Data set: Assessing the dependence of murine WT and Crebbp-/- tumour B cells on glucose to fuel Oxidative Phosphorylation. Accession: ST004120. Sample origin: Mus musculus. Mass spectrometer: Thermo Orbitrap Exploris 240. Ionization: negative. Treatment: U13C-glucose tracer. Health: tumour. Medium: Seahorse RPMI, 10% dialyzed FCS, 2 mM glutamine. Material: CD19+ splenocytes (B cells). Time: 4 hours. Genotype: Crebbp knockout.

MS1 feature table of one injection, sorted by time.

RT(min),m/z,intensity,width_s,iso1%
2.92,165.058,1.1e5,14,-
2.92,253.086,4.5e4,38,-
2.94,166.058,6.5e4,28,-
2.94,395.090,5.4e4,60,-
2.95,272.019,1.0e5,64,-
2.95,290.029,8.6e4,65,-
2.95,389.139,4.5e4,7,-
2.97,134.061,8.3e4,10,-
2.97,118.051,4.1e4,52,-
2.98,218.103,6.6e5,11,10
2.98,73.030,5.4e5,307,-
3.00,106.041,5.5e5,4,-
3.00,159.066,3.0e5,7,-
3.00,109.041,1.4e5,5,-
3.00,83.025,1.3e5,5,-
3.00,91.030,7.5e4,4,-
3.00,110.976,5.4e4,7,-
3.00,82.041,4.7e4,11,-
3.00,123.056,4.5e4,9,-
3.00,141.021,3.8e4,17,-
3.00,206.163,3.8e4,128,-
3.00,105.046,3.7e4,20,-
3.01,165.058,1.1e5,9,-
3.01,312.011,8.2e4,57,-
3.03,116.035,3.6e4,22,-
3.05,213.108,3.8e4,9,-
3.06,505.151,4.4e4,66,-
3.09,165.021,1.0e5,69,-
3.12,134.047,5.8e4,20,-
3.12,168.024,3.8e4,6,-
3.16,106.041,2.2e5,4,-
3.16,339.983,3.7e4,11,-
3.17,237.091,5.9e5,34,-
3.19,188.000,4.3e4,10,-
3.20,377.106,8.1e4,12,-
3.20,103.040,5.2e4,20,-
3.22,165.058,1.2e5,16,-
3.22,79.957,1.1e5,15,-
3.25,332.065,3.9e4,81,-
3.25,185.112,3.7e4,218,-
3.31,196.029,7.8e4,12,-
3.33,166.060,4.2e4,6,-
3.33,654.238,3.6e4,59,-
3.34,181.051,5.6e5,13,12
3.34,79.957,9.2e4,7,-
3.37,89.024,4.9e5,10,-
3.37,106.041,2.8e5,4,-
3.37,130.051,6.9e4,19,-
3.37,82.042,4.3e4,31,-
3.37,160.062,3.9e4,27,-
3.42,170.997,6.9e5,51,-
3.42,350.095,4.2e4,224,-
3.42,358.142,4.1e4,63,-
3.45,343.063,1.3e5,27,-
3.45,79.957,8.8e4,14,-
3.45,220.936,5.9e4,83,-
3.48,286.010,4.3e4,102,-
3.50,302.074,4.7e4,13,-
3.50,411.090,4.5e4,46,-
3.52,89.024,7.4e5,14,7
3.52,232.925,6.5e4,39,-
3.52,102.020,4.0e4,30,-
3.55,165.058,1.1e5,12,-
3.55,199.038,1.1e5,14,-
3.55,166.049,6.9e4,9,-
3.56,172.958,3.6e5,54,-
3.61,154.947,7.3e4,52,-
3.61,302.001,5.3e4,22,-
3.62,156.964,9.2e4,9,-
3.62,166.050,5.5e4,27,-
3.64,164.072,7.0e5,7,10
3.64,165.058,1.2e5,7,-
3.64,338.037,7.9e4,8,-
3.64,375.159,4.3e4,7,-
3.64,366.035,3.7e4,78,-
3.66,147.045,5.9e4,10,-
3.69,116.035,3.8e4,20,-
3.73,306.058,5.0e4,10,-
3.76,444.199,2.4e5,19,21
3.78,235.954,2.1e5,18,-
3.78,484.164,9.2e4,10,-
3.78,141.021,4.1e4,8,-
3.78,462.120,3.9e4,11,-
3.80,273.076,6.5e5,11,8
3.80,146.966,2.5e5,8,-
3.80,91.040,2.4e5,17,-
3.80,322.069,9.8e4,14,-
3.80,236.005,4.1e4,17,-
3.81,251.032,2.0e5,11,-
3.81,339.927,7.5e4,9,-
3.83,165.058,1.1e5,9,-
3.83,189.004,4.6e4,35,-
3.84,141.021,3.6e4,7,-
3.86,313.931,9.1e4,17,-
3.92,106.041,4.6e5,3,-
3.92,83.025,1.5e5,4,-
3.92,82.041,4.2e4,8,-
3.97,360.071,1.5e5,16,15
3.98,152.002,1.4e5,13,-
3.98,365.088,7.9e4,20,-
3.98,237.099,5.9e4,7,-
4.03,427.138,3.8e4,17,-
4.04,659.267,1.5e5,20,-
4.04,238.091,8.5e4,14,-
4.04,299.066,7.2e4,21,-
4.04,515.030,5.7e4,15,-
4.04,237.081,5.5e4,13,-
4.04,299.092,4.6e4,16,-
4.06,470.161,7.5e4,16,-
4.06,708.260,7.4e4,13,-
4.06,238.088,6.5e4,16,-
4.06,681.249,6.1e4,20,-
4.06,182.989,3.6e4,102,-
4.06,301.023,3.6e4,219,-
4.08,497.172,3.1e5,12,15
4.08,275.047,4.6e4,17,-
4.08,552.153,3.6e4,18,-
4.09,259.073,4.9e5,18,10
4.09,475.190,4.4e5,11,19
4.09,426.135,2.0e5,20,-
4.09,619.302,8.8e4,14,23
4.09,107.036,7.7e4,9,-
4.09,91.030,7.6e4,11,-
4.09,686.278,5.3e4,12,-
4.09,82.041,4.8e4,13,-
4.09,105.046,4.6e4,10,-
4.09,111.056,4.0e4,8,-
4.09,169.060,4.0e4,155,-
4.11,237.086,1.2e5,20,-
4.11,427.103,8.8e4,14,-
4.11,437.053,8.4e4,15,-
4.11,870.355,3.8e4,25,-
4.11,413.061,3.6e4,14,-
4.12,237.088,2.2e5,14,-
4.12,413.053,1.5e5,17,-
4.12,489.034,1.4e5,18,-
4.12,419.042,7.6e4,16,-
4.12,630.130,6.5e4,19,-
4.12,660.270,4.0e4,20,-
4.14,106.041,3.8e5,8,-
4.14,83.025,1.1e5,10,-
4.14,110.036,4.1e4,9,-
4.18,388.116,6.3e4,17,-
4.18,140.986,4.6e4,10,-
4.18,224.028,4.1e4,221,-
4.26,339.123,2.7e5,16,-
4.26,155.010,6.3e4,12,-
4.26,379.978,4.7e4,14,-
4.28,317.079,1.2e5,15,-
4.28,550.211,6.0e4,11,-
4.29,302.001,6.1e5,14,5
4.29,303.000,5.3e4,14,-
4.31,220.093,1.1e5,16,-
4.31,166.050,5.7e4,34,-
4.31,150.017,4.9e4,16,-
4.31,510.246,4.7e4,13,-
4.31,340.126,4.6e4,15,-
4.32,131.091,5.4e4,12,-
4.34,165.058,1.1e5,15,-
4.37,304.053,5.6e4,10,-
4.39,166.050,6.2e4,21,-
4.40,169.098,7.3e5,105,-
4.42,166.051,6.3e4,10,-
4.48,106.041,3.1e5,4,-
4.48,92.025,4.6e4,13,-
4.50,270.102,3.6e5,19,11
4.50,144.975,3.6e4,31,-
4.51,348.091,6.1e4,16,-
4.51,264.109,5.8e4,13,-
4.53,176.010,9.3e4,131,-
4.54,624.284,9.2e4,16,39
4.54,166.058,9.0e4,18,-
4.54,248.057,6.4e4,16,-
4.54,158.119,5.6e4,16,-
4.54,94.982,4.6e4,7,-
4.54,160.098,4.6e4,14,-
4.56,453.152,4.4e4,20,-
4.57,202.108,6.7e4,16,-
4.59,298.046,4.4e4,225,-
4.60,165.058,1.1e5,24,-
4.62,166.051,5.5e4,12,-
4.64,124.991,1.5e5,14,-
4.64,187.072,9.6e4,20,-
4.64,146.046,5.2e4,25,-
4.70,178.072,1.5e5,16,-
4.71,106.041,2.1e5,6,-
4.71,283.133,5.4e4,13,-
4.71,408.200,4.1e4,12,-
4.73,189.040,2.9e5,17,-
4.73,238.095,1.8e5,14,21
4.73,116.072,1.7e5,17,-
4.73,301.090,1.2e5,11,-
4.73,79.957,9.5e4,36,-
4.73,253.086,4.5e4,15,-
4.73,274.071,3.6e4,10,-
4.74,145.053,8.0e4,13,-
4.74,538.247,7.4e4,18,-
4.74,209.024,4.4e4,13,-
4.76,131.091,6.3e4,12,-
4.76,235.085,6.0e4,13,-
